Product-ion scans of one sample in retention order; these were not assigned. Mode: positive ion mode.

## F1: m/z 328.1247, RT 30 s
84.0303 28
110.0273 62
120.0385 79
127.0465 59
132.0414 93
155.0465 57
246.0898 28
264.1023 100
292.0999 74
310.1125 36

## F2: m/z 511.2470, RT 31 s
70.0105 10
127.0462 100
155.0461 77
187.0776 42
244.1048 11
268.1086 19
325.1348 19
357.1639 32
454.2227 25
511.2461 31

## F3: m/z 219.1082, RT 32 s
83.0099 9
83.9938 10
84.0297 19
86.0466 21
98.9289 100
110.0273 42
116.9434 63
134.9588 28
152.9723 14
160.9678 15

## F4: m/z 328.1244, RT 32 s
84.0302 49
86.0464 22
110.0272 100
120.0387 50
132.0415 52
155.0455 22
227.0891 27
246.0891 25
264.1021 62
292.0992 44

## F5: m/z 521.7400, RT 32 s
126.9998 19
143.0805 100
145.0134 28
145.0597 33
171.0438 19
171.0785 20
216.1088 22
242.0918 23
307.1459 22
386.1904 44

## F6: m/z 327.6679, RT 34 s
84.0302 51
110.0271 100
120.0387 51
132.0411 35
155.0457 34
227.0889 58
246.0902 33
264.1021 82
292.0995 56
310.1116 69

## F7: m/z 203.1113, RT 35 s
84.0309 21
86.0465 100
98.9280 23
102.9243 10
120.0376 13
132.0625 37
134.9576 13
160.9698 39
180.9969 11
185.9652 11

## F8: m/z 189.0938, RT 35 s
70.0127 6
86.0465 100
100.0286 7
110.0261 17
120.0390 14
120.9660 5
132.0623 17
150.9307 8
169.9623 6
172.9179 7

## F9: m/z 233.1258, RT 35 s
74.0065 52
84.0311 19
86.0463 28
90.9001 21
98.9298 31
132.9184 100
142.9162 33
148.9359 45
150.9326 96
166.9506 18

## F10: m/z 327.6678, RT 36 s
84.0304 86
86.0470 22
110.0273 100
120.0380 20
127.0458 21
129.0613 29
155.0462 27
227.0885 39
264.1019 37
292.0988 30

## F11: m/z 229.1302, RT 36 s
70.0111 100
71.0141 8
83.9930 8
84.0316 19
98.9293 7
110.0292 7
120.0377 11
125.0307 11
142.9167 6
181.0659 19

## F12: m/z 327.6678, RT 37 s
84.0304 71
86.0464 19
110.0274 100
127.0465 20
129.0636 22
155.0473 22
227.0886 31
251.9538 19
264.1049 27
292.1005 24

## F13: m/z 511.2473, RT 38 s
127.0464 72
129.0608 15
155.0463 100
163.0075 24
187.0761 29
244.1046 17
268.1092 19
357.1626 31
454.2227 32
511.2469 42

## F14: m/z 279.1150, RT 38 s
70.0108 6
91.0055 20
98.9284 21
116.0278 26
116.9432 9
118.0221 3
119.0067 21
134.9572 7
136.0371 100
137.0408 10

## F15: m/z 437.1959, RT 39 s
70.0107 12
129.0643 3
136.0370 79
137.0401 8
203.0749 100
204.0779 12
207.0852 22

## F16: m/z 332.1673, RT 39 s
83.9943 21
86.0465 100
102.0090 23
149.0233 77
159.0570 28
187.1145 23
192.9315 21
194.9722 20
201.0584 72
215.1139 26

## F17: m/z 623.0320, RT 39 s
393.9610 15
413.9674 11
415.9632 11
455.9805 12
475.9886 16
477.9832 32
540.0034 79
541.0058 9
558.0139 30
623.0323 100

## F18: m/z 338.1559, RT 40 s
83.9942 46
102.0094 34
112.0428 22
130.0096 39
148.0242 37
241.0590 20
241.1060 39
258.1352 54
269.1044 18
286.1320 100

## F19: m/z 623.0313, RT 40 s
331.9396 7
393.9604 16
413.9670 10
415.9646 11
455.9820 13
475.9868 17
477.9839 30
540.0029 79
558.0139 28
623.0321 100

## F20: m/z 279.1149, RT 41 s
91.0055 19
98.9283 61
116.0281 17
116.9440 33
119.0066 27
120.0402 11
129.0626 10
136.0369 100
152.9732 10
194.9696 19

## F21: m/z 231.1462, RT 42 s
69.0153 10
70.0106 39
84.0303 10
86.0468 100
87.0498 10
132.9186 10
148.9352 6
150.9330 6

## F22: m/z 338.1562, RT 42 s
83.9943 50
102.0089 32
130.0102 41
148.0236 27
197.9458 23
215.9591 22
241.0583 26
241.1075 43
258.1341 52
286.1324 100

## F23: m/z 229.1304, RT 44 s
69.0165 9
70.0107 100
72.0275 7
84.0317 11
86.0471 44
87.0507 6
110.0273 9
113.0646 17
141.0644 35
229.1315 11

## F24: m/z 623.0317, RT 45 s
393.9601 14
413.9680 11
415.9649 8
455.9808 12
475.9871 15
477.9836 29
540.0031 80
541.0069 8
558.0142 24
623.0321 100

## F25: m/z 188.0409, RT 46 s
91.0060 17
115.0114 41
117.0156 20
118.0228 100
119.0258 7
142.0271 29
143.0354 74
144.0428 30
146.0239 31
170.0282 10

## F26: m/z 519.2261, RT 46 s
86.0468 18
102.0092 20
130.0104 16
148.0239 22
188.0406 23
197.0999 36
215.1130 100
241.0579 33
243.1108 22
259.0720 69

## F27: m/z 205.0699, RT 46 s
115.0115 21
118.0228 100
130.0252 19
132.0412 31
142.0273 24
143.0355 51
144.0433 46
146.0231 98
159.0576 17
170.0273 20

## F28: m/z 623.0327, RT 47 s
331.9371 9
393.9602 18
413.9696 8
415.9627 11
455.9789 17
475.9869 16
477.9828 34
540.0033 82
558.0140 29
623.0314 100

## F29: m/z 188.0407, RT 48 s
91.0056 20
115.0115 41
117.0153 22
118.0225 100
119.0264 9
142.0274 28
143.0352 87
144.0418 27
146.0231 33
170.0277 9

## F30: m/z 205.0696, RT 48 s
115.0113 21
118.0228 100
130.0252 19
132.0413 32
142.0274 26
143.0355 51
144.0435 47
146.0233 91
159.0572 16
170.0269 17

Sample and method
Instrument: impact HD
Sample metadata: treatment: coffee extract; time: 48 h; extract: 50% methanol-water; run type: medium control; medium: diluted BHI; setting: anaerobic
Data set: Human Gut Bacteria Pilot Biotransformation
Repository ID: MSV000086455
